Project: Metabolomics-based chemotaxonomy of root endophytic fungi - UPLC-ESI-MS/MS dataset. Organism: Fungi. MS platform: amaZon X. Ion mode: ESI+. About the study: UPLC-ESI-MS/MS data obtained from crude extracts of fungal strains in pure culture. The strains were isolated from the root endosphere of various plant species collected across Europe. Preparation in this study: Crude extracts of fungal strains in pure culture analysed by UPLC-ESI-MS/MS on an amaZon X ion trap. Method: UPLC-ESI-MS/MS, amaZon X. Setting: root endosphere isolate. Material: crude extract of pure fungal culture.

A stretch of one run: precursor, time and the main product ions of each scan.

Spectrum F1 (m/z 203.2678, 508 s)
```text
147.110; 100.0
133.086; 86.4
175.133; 71.6
119.078; 67.0
161.105; 52.6
105.085; 36.0
109.131; 27.4
107.089; 17.4
121.138; 16.7
190.084; 4.4
123.155; 3.9
111.130; 2.9
159.022; 2.5
```

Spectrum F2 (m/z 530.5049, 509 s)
```text
494.186; 100.0
495.175; 55.9
454.169; 41.5
512.179; 40.5
513.121; 21.4
455.129; 20.9
511.199; 11.0
496.219; 9.4
512.676; 8.5
513.402; 8.0
494.822; 6.0
475.260; 5.7
514.050; 4.8
507.897; 4.8
478.232; 4.0
309.991; 3.8
480.209; 3.7
506.147; 3.3
234.084; 3.1
514.344; 3.0
274.974; 3.0
493.465; 2.9
```

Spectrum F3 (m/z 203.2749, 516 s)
```text
119.088; 100.0
105.074; 96.5
147.117; 92.3
175.109; 75.4
133.054; 54.6
161.083; 40.7
121.133; 27.9
107.104; 24.6
109.056; 21.6
145.048; 11.1
190.053; 10.5
162.053; 4.0
111.115; 3.6
159.067; 3.6
174.836; 3.4
```

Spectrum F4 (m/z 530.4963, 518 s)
```text
494.180; 100.0
513.271; 94.4
511.278; 92.9
512.179; 87.8
514.288; 63.4
469.113; 38.8
512.516; 35.6
397.242; 33.4
495.173; 29.7
415.100; 26.0
274.014; 24.5
454.127; 24.4
496.187; 22.7
445.040; 22.0
398.019; 22.0
403.379; 21.9
281.066; 20.9
458.174; 19.0
497.218; 18.4
472.093; 18.2
416.124; 17.4
411.183; 16.9
```

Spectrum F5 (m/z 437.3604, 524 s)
```text
391.092; 100.0
303.079; 75.0
392.124; 43.5
161.085; 22.8
419.089; 19.6
403.262; 14.2
320.001; 10.6
420.013; 8.5
290.020; 8.5
378.364; 8.3
374.103; 7.3
339.086; 7.3
338.134; 7.1
406.207; 6.9
315.178; 6.7
361.772; 6.6
432.273; 6.5
159.083; 6.4
142.959; 6.0
133.134; 5.9
381.320; 5.8
349.088; 5.4
```

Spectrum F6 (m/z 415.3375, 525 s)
```text
119.074; 100.0
386.137; 32.0
295.041; 20.1
397.153; 16.4
133.076; 13.5
277.060; 13.4
119.994; 7.1
117.076; 6.0
279.047; 5.3
127.135; 4.9
164.981; 4.9
115.089; 4.8
398.201; 4.6
259.053; 4.5
383.166; 4.2
247.017; 4.1
387.326; 4.0
249.071; 3.5
295.206; 3.4
294.163; 3.2
379.185; 3.1
247.871; 2.8
```

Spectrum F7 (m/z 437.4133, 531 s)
```text
391.156; 100.0
303.094; 89.3
161.086; 54.4
419.243; 53.1
420.101; 37.7
418.262; 32.2
426.129; 18.2
421.075; 17.0
409.103; 14.4
357.330; 13.3
420.324; 13.0
395.086; 12.5
304.165; 11.5
392.101; 11.2
352.090; 10.7
361.041; 10.6
377.227; 10.5
408.854; 10.4
379.080; 10.2
350.152; 10.1
337.170; 9.9
306.241; 9.9
```

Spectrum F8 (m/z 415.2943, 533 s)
```text
119.110; 100.0
397.181; 51.7
182.036; 27.3
133.061; 23.8
395.347; 18.3
398.189; 17.8
396.354; 17.5
165.002; 15.6
352.426; 13.3
277.046; 12.6
386.162; 11.5
315.076; 11.4
295.088; 11.2
354.112; 10.4
385.907; 10.3
316.149; 10.0
231.156; 8.8
313.247; 8.6
380.307; 7.5
387.063; 7.3
251.023; 7.2
161.112; 6.7
```

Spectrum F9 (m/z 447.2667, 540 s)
```text
429.280; 100.0
428.183; 44.9
430.289; 35.2
427.294; 23.7
247.170; 22.3
386.153; 14.3
272.129; 11.1
411.230; 8.9
175.147; 8.3
384.119; 8.1
417.320; 5.4
326.380; 5.3
387.040; 5.2
410.282; 5.1
385.173; 4.8
401.184; 4.7
298.163; 4.6
263.194; 4.5
336.055; 4.5
421.277; 4.4
298.993; 4.1
321.162; 4.1
```

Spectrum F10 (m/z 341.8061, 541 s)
```text
200.180; 100.0
324.107; 21.6
184.163; 19.8
202.172; 18.2
201.071; 11.1
195.043; 10.4
187.156; 9.2
295.075; 8.0
271.946; 7.3
155.110; 7.3
234.043; 7.1
189.991; 6.3
325.234; 5.6
165.209; 5.4
312.211; 5.3
296.115; 5.3
240.250; 5.1
340.178; 5.1
145.053; 5.1
185.865; 4.8
304.084; 4.8
241.147; 4.7
```

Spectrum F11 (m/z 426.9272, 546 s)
```text
245.141; 100.0
173.074; 41.9
174.114; 17.1
246.174; 14.1
147.065; 9.5
407.244; 7.8
243.173; 6.8
244.179; 6.3
297.149; 4.7
389.223; 2.7
175.063; 2.4
148.156; 2.1
298.202; 2.1
```

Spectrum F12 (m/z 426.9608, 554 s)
```text
245.171; 100.0
173.061; 51.7
407.213; 45.2
409.240; 30.0
389.221; 28.8
174.115; 26.7
408.260; 23.6
297.173; 16.7
355.202; 13.8
231.098; 12.7
390.244; 11.5
244.182; 9.5
246.154; 7.8
147.087; 7.6
391.201; 7.1
279.214; 7.0
249.099; 6.7
410.258; 6.5
267.060; 6.4
243.120; 5.7
315.193; 5.5
283.137; 5.3
```
